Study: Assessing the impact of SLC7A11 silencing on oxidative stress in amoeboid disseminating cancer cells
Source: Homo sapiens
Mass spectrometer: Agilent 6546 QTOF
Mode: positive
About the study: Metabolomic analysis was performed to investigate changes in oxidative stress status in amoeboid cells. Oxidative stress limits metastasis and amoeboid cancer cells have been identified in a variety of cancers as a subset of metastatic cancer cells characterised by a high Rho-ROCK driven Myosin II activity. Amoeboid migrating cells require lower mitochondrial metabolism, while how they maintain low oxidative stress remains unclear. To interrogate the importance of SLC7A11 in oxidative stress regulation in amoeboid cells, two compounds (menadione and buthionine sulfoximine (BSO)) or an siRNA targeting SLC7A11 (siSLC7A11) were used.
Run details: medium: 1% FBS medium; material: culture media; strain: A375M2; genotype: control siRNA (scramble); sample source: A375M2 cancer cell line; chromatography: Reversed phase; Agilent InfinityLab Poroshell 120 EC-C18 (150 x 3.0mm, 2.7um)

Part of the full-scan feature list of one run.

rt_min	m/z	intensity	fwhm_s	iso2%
7.79	195.111	2.1e6	9	1
7.79	241.116	3.2e5	9	2
7.79	264.143	2.5e5	4	-
7.79	214.916	1.1e5	8	-
7.83	376.127	7.7e4	17	-
7.86	329.080	2.3e6	8	5
7.86	307.098	1.4e6	8	5
7.86	201.068	8.4e5	8	5
7.86	290.071	5.0e5	8	5
7.86	158.026	2.8e5	8	4
7.86	212.036	2.1e5	8	5
7.86	113.004	1.0e5	8	6
7.86	345.051	8.0e4	9	15
7.86	351.061	7.9e4	8	7
7.86	635.169	6.5e4	6	13
7.86	613.188	5.8e4	6	14
7.86	128.069	5.5e4	8	9
7.86	328.078	5.5e4	7	-
7.86	186.057	5.1e4	8	10
7.91	468.165	2.2e5	7	7
7.91	490.147	1.3e5	8	7
7.91	555.142	1.2e5	6	-
7.95	120.080	1.2e7	12	-
7.95	103.053	4.5e6	12	-
7.95	107.048	7.6e5	12	-
7.95	105.044	7.0e5	12	-
7.95	166.085	3.6e5	11	-
7.95	131.048	2.1e5	12	-
7.95	119.072	1.8e5	12	-
7.95	105.069	1.5e5	12	-
7.95	102.045	1.4e5	12	-
7.95	118.064	1.3e5	12	-
7.95	188.067	1.1e5	4	-
7.95	121.064	8.2e4	12	-
7.95	369.109	8.1e4	10	-
7.95	379.994	6.9e4	11	-
7.95	149.058	5.4e4	12	-
7.96	398.109	6.7e4	12	-
7.98	264.080	5.7e4	5	-
7.98	423.141	5.2e4	4	-
8.00	242.098	3.7e6	5	1
8.00	220.116	1.2e6	5	1
8.00	202.106	2.4e5	5	-
8.00	461.207	1.9e5	5	6
8.00	184.095	1.6e5	5	-
8.00	434.025	6.6e4	5	-
8.00	477.171	6.2e4	4	-
8.01	258.063	6.5e4	6	-
8.03	496.164	1.6e6	5	6
8.03	518.145	3.5e5	5	7
8.03	367.122	1.1e5	6	-
8.03	495.162	7.7e4	6	-
8.05	211.143	1.5e7	4	1
8.05	169.132	8.2e5	4	-
8.05	124.075	7.9e5	4	-
8.05	138.090	5.9e5	4	-
8.05	183.148	4.3e5	4	-
8.05	155.080	4.3e5	4	-
8.05	112.111	3.9e5	4	-
8.05	209.127	2.9e5	4	29
8.05	126.054	2.9e5	5	-
8.05	468.129	9.0e4	4	-
8.05	143.080	7.0e4	4	-
8.05	140.106	6.6e4	4	-
8.05	113.070	5.5e4	4	-
8.06	458.121	2.9e5	3	-
8.06	450.154	8.4e4	6	7
8.08	893.251	5.9e4	3	-
8.08	354.163	5.3e4	5	-
8.10	437.142	1.5e6	20	-
8.10	267.077	8.5e4	21	7
8.10	439.140	7.9e4	20	-
8.10	128.069	6.0e4	21	-
8.10	295.126	5.6e4	4	-
8.16	436.140	7.5e6	20	-
8.16	201.067	8.1e5	20	5
8.16	438.139	4.5e5	20	-
8.16	158.026	2.8e5	20	-
8.16	435.138	1.8e5	20	-
8.16	598.190	6.8e4	7	7
8.16	307.135	6.3e4	7	-
8.33	871.271	8.0e5	19	16
8.33	1306.402	8.5e4	19	37
8.35	307.098	1.9e6	20	5
8.35	358.104	9.0e5	20	5
8.35	290.071	3.9e5	20	5
8.35	373.107	1.5e5	20	6
8.35	212.036	1.4e5	22	6
8.35	330.109	9.1e4	21	-
8.35	113.004	6.5e4	22	6
8.36	893.251	5.4e4	6	22
8.38	418.129	1.3e7	9	6
8.38	340.093	6.2e5	8	6
8.38	417.128	3.5e5	9	-
8.38	458.121	2.9e5	19	7
8.38	181.059	2.0e5	9	3
8.38	312.098	1.7e5	9	7
8.38	153.064	9.8e4	9	-
8.38	107.059	9.0e4	9	-
8.38	419.237	7.7e4	7	-
8.40	261.128	7.0e4	6	-
8.41	440.110	1.4e5	6	7
8.41	565.180	1.0e5	8	11
8.41	715.143	5.6e4	10	14
8.48	295.091	9.0e5	6	2
8.48	120.043	5.5e4	6	-
8.50	464.125	1.7e5	6	5
8.50	442.143	1.2e5	6	5
8.50	176.055	9.1e4	6	-
8.50	209.127	6.8e4	6	-
8.50	628.021	5.6e4	6	-
8.51	211.142	1.3e5	17	-
8.53	277.077	8.4e4	10	-
8.55	232.152	1.3e5	6	-
8.55	118.919	6.0e4	16	-
8.56	214.916	1.1e5	18	-
8.56	196.906	9.6e4	17	-
8.56	158.959	5.5e4	18	-
8.60	120.080	6.2e4	19	-
8.61	869.255	2.7e5	6	18
8.61	435.133	1.1e5	7	-
8.61	891.236	9.1e4	6	21
8.61	209.090	7.1e4	7	-
8.61	255.095	6.6e4	7	-
8.61	615.167	6.6e4	6	12
8.61	454.104	5.7e4	5	-
8.63	295.126	3.5e5	4	3
8.63	152.069	1.7e5	5	-
8.63	134.059	6.1e4	5	-
8.63	341.092	5.8e4	6	-
8.65	184.074	6.3e4	4	-
8.71	226.054	1.2e5	9	16
8.71	393.970	7.2e4	6	-
8.73	180.062	3.1e6	8	1
8.73	242.032	3.5e5	9	2
8.73	196.026	1.6e5	8	1
8.73	124.990	1.4e5	8	-
8.73	112.038	5.2e4	9	-
8.75	371.989	2.3e5	10	4
8.75	305.154	1.4e5	6	3
8.75	177.053	7.6e4	7	-
8.76	408.167	6.6e5	5	-
8.80	126.054	2.0e6	9	1
8.80	113.022	1.1e6	11	1
8.80	158.080	2.3e5	6	-
8.80	227.077	6.5e4	7	-
8.81	188.069	5.1e6	7	1
8.81	146.059	1.7e6	7	1
8.81	118.064	1.2e6	7	-
8.81	144.079	1.2e6	7	5
8.81	205.095	8.4e5	7	2
8.81	143.072	6.8e5	7	-
8.81	132.080	6.7e5	7	1
8.81	159.090	6.5e5	7	1
8.81	117.056	4.4e5	7	-
8.81	115.053	4.2e5	7	-
8.81	170.059	4.1e5	7	1
8.81	142.064	3.6e5	7	-
8.81	130.064	2.9e5	7	2
8.81	117.068	1.0e5	7	-
8.81	400.114	1.0e5	8	5
8.81	409.183	1.0e5	6	6
8.81	160.074	7.6e4	11	-
8.81	116.048	5.8e4	7	-
8.86	406.169	2.1e5	7	-
8.96	197.127	1.3e7	7	1
8.96	243.132	5.0e5	7	2
8.96	287.095	3.6e5	5	2
8.96	169.132	1.1e5	7	-
8.96	155.116	1.0e5	7	-
8.96	457.041	1.0e5	7	4
8.96	143.080	8.5e4	7	-
8.96	215.137	7.3e4	7	-
8.96	523.203	7.2e4	5	-
8.96	281.079	6.1e4	7	-
8.98	265.113	2.1e5	7	2
9.05	349.180	1.7e5	5	3
9.06	214.916	1.3e5	19	-
9.06	196.906	1.0e5	12	-
9.06	118.919	7.0e4	10	-
9.08	212.087	1.3e5	5	-
9.08	127.038	7.1e4	6	-
9.08	158.959	5.4e4	11	-
9.10	249.155	7.7e4	6	-
9.16	188.028	2.9e5	7	1
9.16	379.955	6.0e4	7	-
9.16	220.933	5.5e4	8	-
9.18	126.054	2.1e6	9	1
9.18	166.046	4.7e5	7	2
9.18	325.068	4.3e5	5	2
9.18	138.021	2.1e5	8	-
9.18	309.090	1.4e5	6	17
9.18	221.111	1.4e5	6	17
9.18	357.973	1.1e5	7	3
9.18	144.064	7.8e4	14	5
9.18	182.011	7.4e4	7	-
9.18	237.089	7.3e4	6	-
9.23	488.130	5.1e4	8	7
9.25	307.126	1.0e6	8	3
9.26	261.121	2.2e6	7	2
9.26	135.067	6.9e5	6	1
9.26	329.108	2.8e5	6	4
9.26	165.053	2.0e5	7	-
9.26	123.043	1.5e5	7	-
9.26	107.048	1.3e5	7	-
9.26	416.113	9.7e4	9	-
9.26	134.059	7.3e4	7	-
9.26	119.048	7.1e4	6	6
9.26	521.035	5.4e4	8	8
9.28	311.155	5.8e4	5	-
9.31	393.206	1.8e5	5	5
9.33	325.068	1.3e5	5	-
9.33	221.112	6.2e4	5	-
9.33	309.091	5.6e4	5	-
9.36	643.192	7.5e4	9	10
9.41	621.210	2.1e5	9	8
9.41	118.919	5.2e4	13	-
9.43	377.142	2.5e5	4	-
9.43	246.168	2.1e5	5	-
9.43	399.124	1.2e5	5	-
9.45	329.108	1.6e6	6	3
9.45	432.144	5.8e4	5	6
9.46	307.126	3.7e5	7	3
9.48	261.121	1.7e6	7	2
9.48	135.067	4.9e5	7	1
9.48	107.048	9.6e4	8	-
9.48	165.053	9.4e4	7	-
9.48	123.043	7.1e4	7	-
9.48	134.059	5.2e4	7	-
9.53	265.113	3.0e5	7	3
9.53	243.132	1.2e5	7	-
9.55	197.127	5.5e6	7	1
9.55	437.232	1.1e5	5	-
9.58	229.098	5.3e5	6	5
9.58	275.103	1.4e5	7	6
9.58	133.030	7.3e4	7	-
9.60	181.095	1.1e6	7	1
9.60	563.233	5.9e4	8	-
9.61	1121.364	1.0e6	13	23
9.61	1681.541	6.3e4	13	47
9.61	1120.362	6.0e4	12	-
9.63	561.186	1.2e7	17	9
9.63	307.097	6.8e5	15	5
9.63	483.150	6.8e5	15	7
9.63	201.067	3.9e5	16	5
9.63	560.184	3.7e5	16	-
9.63	373.107	2.1e5	16	7
9.63	562.221	1.9e5	9	-
9.63	158.025	1.7e5	16	5
9.63	455.155	1.4e5	16	7
9.63	267.077	1.3e5	16	7
9.63	562.314	1.1e5	16	-
9.63	209.090	8.6e4	16	-
9.63	255.095	8.4e4	16	-
9.63	419.112	5.4e4	16	9
9.65	1143.345	6.0e5	8	25
9.65	290.071	1.5e5	16	6
9.65	212.035	6.9e4	16	6
9.66	1159.311	6.0e4	18	-
9.68	583.168	5.9e6	9	8
9.68	582.166	1.6e5	8	-
9.68	584.219	6.6e4	7	-
9.70	599.138	2.9e5	8	15
9.73	501.160	1.3e5	11	-
9.73	594.361	1.3e5	5	-
9.73	303.074	1.2e5	5	-
9.73	413.247	1.2e5	5	-
9.73	523.142	7.7e4	9	9
9.73	146.025	7.2e4	5	-
9.73	775.094	6.7e4	11	12
9.73	281.093	6.5e4	5	-
9.73	297.085	6.2e4	7	-
9.73	100.020	5.9e4	5	-
9.73	225.098	5.6e4	5	-
9.75	432.144	2.3e5	8	6
9.75	481.257	1.6e5	6	7
9.75	251.100	1.4e5	7	-
9.75	246.168	1.2e5	6	-
9.75	724.218	8.7e4	9	14
9.75	326.114	7.4e4	9	-
9.76	543.175	1.6e5	9	9
9.78	299.064	8.9e4	6	-
9.80	335.103	6.6e4	8	-
9.85	118.919	5.9e4	21	-
9.86	664.193	2.5e5	10	14
9.86	385.241	1.2e5	6	-
9.88	158.959	5.1e4	23	-
9.90	413.247	5.5e4	5	-
9.91	525.283	1.9e5	5	6
9.95	561.186	3.2e6	6	8
9.95	432.144	2.1e5	6	7
9.95	326.114	9.0e4	6	-
9.95	560.184	8.1e4	6	-
9.95	251.100	7.4e4	6	-
9.95	281.093	5.3e4	5	-
10.00	503.188	5.8e4	5	8
10.01	481.207	3.2e5	5	7
10.01	385.241	1.1e5	5	-
10.03	181.095	2.0e6	6	1
10.03	229.098	1.1e6	6	5
10.03	297.085	9.7e5	6	5
10.03	275.103	1.9e5	6	6
10.03	319.067	9.7e4	8	18
10.03	133.030	8.2e4	6	5
10.05	160.041	1.5e5	6	-
10.05	335.103	1.3e5	6	4
10.05	490.120	1.2e5	5	13
10.05	665.181	8.0e4	5	12
10.05	114.036	5.5e4	7	-
10.06	824.216	3.6e5	7	20
10.06	846.196	8.3e4	8	22
10.08	569.309	1.8e5	5	6
10.10	475.321	7.1e4	6	6
10.11	211.143	1.5e7	7	1
10.11	126.054	6.3e5	7	-
10.11	155.080	4.6e5	7	1
10.11	101.070	1.9e5	7	-
10.11	229.153	1.1e5	7	-
10.11	113.070	6.2e4	7	-
10.13	143.080	1.4e6	7	1
10.13	257.147	1.2e6	7	2
10.13	301.111	4.9e5	5	2
10.13	279.129	2.4e5	7	-
10.13	115.085	1.5e5	7	-
10.13	551.234	1.1e5	5	7
10.13	471.056	1.0e5	7	-
10.13	318.139	9.8e4	6	-
10.13	112.111	7.9e4	7	-
10.13	183.147	7.8e4	7	-
10.13	295.094	6.0e4	7	-
10.13	579.232	5.3e4	5	-
10.20	764.191	5.9e5	8	19
10.20	160.041	2.5e5	5	5
10.20	335.103	2.3e5	6	5
10.20	430.095	2.2e5	5	11
10.20	786.172	1.4e5	9	22
10.20	605.156	1.1e5	6	13
10.20	301.053	8.4e4	5	-
10.20	114.036	7.9e4	6	-
10.21	613.335	1.7e5	5	7
10.23	390.156	7.7e4	5	-
10.26	211.142	1.4e7	7	1
10.26	169.096	2.1e6	6	1
10.26	257.147	1.3e6	7	-
10.26	155.080	1.2e6	7	1
10.26	126.054	1.2e6	7	1
10.26	279.129	2.2e5	7	4
10.26	127.085	1.4e5	7	-
10.26	113.070	1.4e5	7	-
10.26	229.152	1.2e5	7	-
10.26	112.111	7.0e4	7	-
10.28	301.111	2.6e5	5	2
10.28	471.056	9.4e4	6	-
10.28	551.234	6.4e4	5	-
10.28	158.116	5.8e4	7	-
10.28	295.094	5.8e4	7	-
10.31	368.118	8.4e4	7	3
10.33	481.207	8.3e4	6	11
10.35	657.361	1.7e5	5	8
10.35	118.919	6.7e4	26	-
10.35	130.064	5.5e4	7	-
10.36	475.321	3.4e5	5	5
10.36	196.906	9.8e4	26	-
10.36	346.136	7.5e4	7	-
10.36	158.959	5.7e4	26	-
10.38	214.916	1.4e5	26	-
10.43	588.404	5.7e4	5	8
10.46	701.386	9.8e4	5	9
10.46	362.188	7.0e4	5	-
10.51	120.054	9.6e4	8	-
10.53	175.032	6.1e4	12	-
10.58	745.412	6.0e4	5	11
10.58	384.201	5.9e4	5	-
10.65	816.228	5.8e4	5	-
10.65	816.430	5.6e4	5	-
10.65	816.028	5.2e4	5	-
10.66	337.139	3.8e5	6	6
10.66	269.116	7.8e4	6	-
10.66	325.080	7.1e4	9	-
10.66	248.141	6.4e4	6	-
10.66	239.074	5.4e4	4	-
10.70	372.119	1.1e6	13	6
10.70	326.114	3.9e5	14	4
10.70	230.046	1.4e5	13	-
10.70	348.113	6.2e4	7	-
10.71	301.111	6.8e4	8	-
10.75	211.142	1.2e7	7	1
10.75	169.096	1.6e6	7	1
10.75	355.060	1.2e6	7	6
10.75	155.080	9.8e5	6	1
10.75	279.129	9.4e5	9	2
10.75	126.054	9.3e5	7	1
10.75	257.147	8.1e5	6	2
10.75	127.085	1.1e5	7	-
10.75	113.070	1.0e5	6	-
10.75	377.042	5.2e4	9	8
10.75	229.152	5.1e4	6	-
10.75	471.056	5.1e4	7	-
10.76	273.088	6.6e4	9	-
10.83	394.101	1.4e6	6	6
